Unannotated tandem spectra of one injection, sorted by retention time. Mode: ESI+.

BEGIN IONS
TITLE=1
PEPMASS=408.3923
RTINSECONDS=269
57.072 2
59.064 2
71.088 4
113.132 1
121.032 1
149.024 100
163.076 2
167.034 18
195.124 2
279.162 8
303.309 3
321.316 5
338.342 49
341.310 2
344.348 1
359.315 2
360.324 59
376.293 1
376.313 3
391.285 35
391.350 1
408.393 1
END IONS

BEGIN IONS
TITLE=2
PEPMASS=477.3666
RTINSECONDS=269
59.065 4
149.024 100
167.034 13
195.124 2
261.144 2
279.115 1
279.159 8
303.313 4
321.317 5
338.343 44
341.318 2
344.354 2
355.347 1
359.322 1
360.327 49
376.289 2
391.285 38
408.310 2
408.328 2
408.362 2
408.393 2
417.165 1
END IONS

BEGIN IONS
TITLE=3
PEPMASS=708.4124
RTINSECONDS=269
88.113 18
104.108 3
184.073 18
303.308 6
321.316 11
338.343 100
360.324 44
391.284 10
417.171 2
477.333 2
477.396 2
675.306 4
675.334 4
675.461 4
675.510 3
675.681 33
680.437 3
697.454 3
697.494 4
697.533 4
697.648 4
708.419 18
END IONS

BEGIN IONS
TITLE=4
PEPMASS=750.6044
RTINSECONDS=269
184.075 10
303.303 2
321.319 2
338.342 28
360.325 14
391.283 4
413.267 22
417.156 1
675.328 2
675.430 1
675.678 13
680.461 1
690.473 4
697.480 1
697.513 1
697.543 1
697.647 2
706.267 1
708.404 26
708.498 100
END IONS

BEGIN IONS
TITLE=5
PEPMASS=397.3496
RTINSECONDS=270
57.073 4
59.063 100
60.068 9
60.085 3
67.060 4
69.069 3
123.119 4
131.083 2
149.131 3
165.135 2
303.313 4
338.345 7
END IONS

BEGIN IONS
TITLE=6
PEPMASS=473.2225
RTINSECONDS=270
57.073 1
117.010 1
147.020 11
147.118 5
159.022 2
165.031 8
210.991 3
215.081 1
225.066 1
229.000 5
305.033 4
338.343 2
361.094 8
361.194 1
397.340 1
397.384 1
417.158 100
473.221 50
END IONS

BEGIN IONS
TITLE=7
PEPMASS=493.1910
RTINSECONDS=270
102.129 3
147.021 7
147.117 4
159.022 2
159.081 4
165.031 8
210.994 2
215.081 2
223.052 14
225.067 2
229.004 4
241.062 5
279.112 1
287.019 2
305.038 6
361.095 10
387.144 1
417.160 100
437.138 1
473.222 42
473.312 2
493.190 51
END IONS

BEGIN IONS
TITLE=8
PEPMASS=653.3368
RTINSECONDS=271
321.027 2
353.189 1
377.091 4
391.104 1
417.158 1
447.168 4
621.309 100
638.330 20
653.334 36
END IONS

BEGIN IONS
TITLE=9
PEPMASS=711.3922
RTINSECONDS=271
59.063 6
189.029 1
245.095 2
301.145 1
353.190 3
377.091 2
383.200 1
391.107 4
417.154 2
447.167 13
621.308 92
638.341 16
653.335 100
653.497 1
653.560 1
711.386 51
END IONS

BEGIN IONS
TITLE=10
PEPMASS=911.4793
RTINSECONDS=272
385.273 43
447.167 2
503.185 28
509.210 3
521.207 2
621.314 17
627.301 9
638.335 3
653.335 21
653.376 2
695.495 2
711.390 26
711.568 2
849.503 8
867.518 37
905.467 58
905.556 2
905.603 13
905.652 5
905.685 5
905.728 2
911.476 100
END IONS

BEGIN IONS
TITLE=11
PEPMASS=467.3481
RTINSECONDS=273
229.000 3
271.208 1
279.116 2
305.030 2
335.178 3
361.099 3
393.375 4
411.386 11
417.158 56
429.242 9
451.210 1
451.268 2
451.314 1
451.377 100
467.354 6
END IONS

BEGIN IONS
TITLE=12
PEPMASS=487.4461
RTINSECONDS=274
59.063 8
229.001 2
305.037 1
335.172 2
361.089 3
393.379 5
411.386 8
417.161 47
429.245 5
451.282 3
451.374 100
467.243 78
467.313 1
467.348 7
467.417 1
487.441 6
END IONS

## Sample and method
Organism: Mus musculus
Sample: material: retinal tissue; method: QTOF positive mode; time: 1 year old; sex: male
Title: Metabolomics Workbench ST000681 - GNPS - Retinal tissue knockout to study efflux of cholesterol (AGCA1/G1 double KO - TY and LysM cre)
Keywords: Metabolomics Workbench, ST000681, MS analysis
MassIVE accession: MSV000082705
